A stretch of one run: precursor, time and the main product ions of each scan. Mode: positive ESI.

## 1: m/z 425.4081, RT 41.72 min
365.3719; 100
396.6799; 43
340.3728; 26
343.4233; 22
155.0280; 21
383.0267; 21
395.6781; 20
327.3562; 20
127.1163; 20
257.3152; 18
231.2914; 17
299.3668; 17

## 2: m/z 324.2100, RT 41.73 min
306.3333; 100
279.3055; 80
307.3166; 25
280.2668; 14
212.1713; 11
184.9360; 7
283.2554; 6
180.2270; 5
199.1933; 5
193.8323; 4
245.1990; 4
252.2695; 4
297.2792; 3
308.1650; 3
274.0841; 3
167.1981; 3

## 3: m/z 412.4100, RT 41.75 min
301.3013; 100
393.8761; 54
368.4487; 36
403.8464; 32
396.4559; 28
351.7888; 26
382.7010; 25
384.7112; 25
365.7076; 23
371.3144; 19
208.0754; 17
377.3755; 17
175.1966; 16
272.1138; 15
337.6661; 15
363.7565; 14
171.1901; 14
348.8795; 14
351.0284; 13
125.1504; 12
327.3385; 12
309.2996; 11
283.7307; 10

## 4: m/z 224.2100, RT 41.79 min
152.1967; 100
153.1585; 9

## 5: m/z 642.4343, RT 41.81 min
519.4745; 100
625.5925; 61
501.5871; 33
624.6859; 11
607.6629; 4
584.6100; 3
517.9963; 2

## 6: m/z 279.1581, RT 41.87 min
205.1904; 100
149.0620; 15

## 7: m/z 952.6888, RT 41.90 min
935.8931; 100
487.5240; 16
515.4813; 14
934.5304; 12
531.6241; 10
867.8444; 9
299.3702; 8
359.4278; 7
681.7601; 7
559.6855; 6
603.7143; 6
790.7920; 5
753.8754; 5
725.7568; 4
409.6613; 4
471.5232; 4
916.7974; 3
453.5447; 3
892.9313; 3
513.4977; 3
256.8061; 3
575.6683; 3
541.6884; 3
892.2191; 2
922.6758; 2
709.7786; 2

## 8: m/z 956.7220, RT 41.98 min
255.2583; 100
227.2207; 65
939.9324; 11
255.9056; 9
387.3461; 6
359.3250; 5
938.9124; 4
299.3544; 4
271.3106; 3
228.0465; 3

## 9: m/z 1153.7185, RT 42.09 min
796.5903; 100
1136.1747; 87
898.0776; 85
1018.1302; 79
1122.0895; 78
723.9738; 73
884.5170; 73
1092.9624; 70
991.8322; 59
1125.0759; 58
797.4177; 58
1047.8693; 52
1138.9153; 51
1124.2656; 50
1095.0834; 50
1015.1427; 47
244.1377; 45
983.7982; 45
1034.0970; 44
864.7379; 44
957.8201; 43
467.7733; 39
815.8242; 38
469.4041; 38
967.4183; 37
386.7017; 37
846.4034; 34
1145.3452; 32

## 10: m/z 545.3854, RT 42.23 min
500.5231; 100
527.6886; 72
499.4342; 34
489.4531; 31
488.5099; 26
487.4968; 25
526.6712; 25
457.4592; 10
510.4498; 8
482.5122; 7
509.6608; 6
234.2730; 6
536.0641; 6
501.6688; 6
384.4569; 5
433.4780; 5
460.7455; 5
425.5130; 5
502.8599; 5
471.7046; 5
343.4068; 5
513.6810; 5
528.6949; 4
373.4619; 4
473.6584; 4
293.3411; 4
403.4966; 4
233.2145; 3

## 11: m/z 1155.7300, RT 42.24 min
1096.3168; 100
1119.9984; 97
805.6157; 94
1071.0984; 89
833.6396; 81
1137.9728; 79
1097.0305; 71
480.2688; 58
867.8738; 57
1064.0433; 57
1028.4230; 55
967.7997; 53
777.8263; 52
1055.0067; 51
938.9786; 50
810.0111; 47
520.2986; 45
1008.8307; 45
978.9022; 43
862.6826; 38
924.4467; 37
777.2247; 36
607.5274; 35
665.1334; 34
865.0865; 34
1118.7241; 32
782.6797; 32
476.3673; 30

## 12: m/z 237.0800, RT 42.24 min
116.9681; 100
195.0360; 81
134.9786; 10
237.0835; 3
152.9891; 3

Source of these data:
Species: Homo sapiens
Acquired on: LTQ Orbitrap Velos
This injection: time: 12 h; treatment: icMERS-CoV infection; material: primary human airway epithelial cells; method: lipidomics LC-MS/MS positive mode, HSS T3 column, LTQ Orbitrap Velos
Data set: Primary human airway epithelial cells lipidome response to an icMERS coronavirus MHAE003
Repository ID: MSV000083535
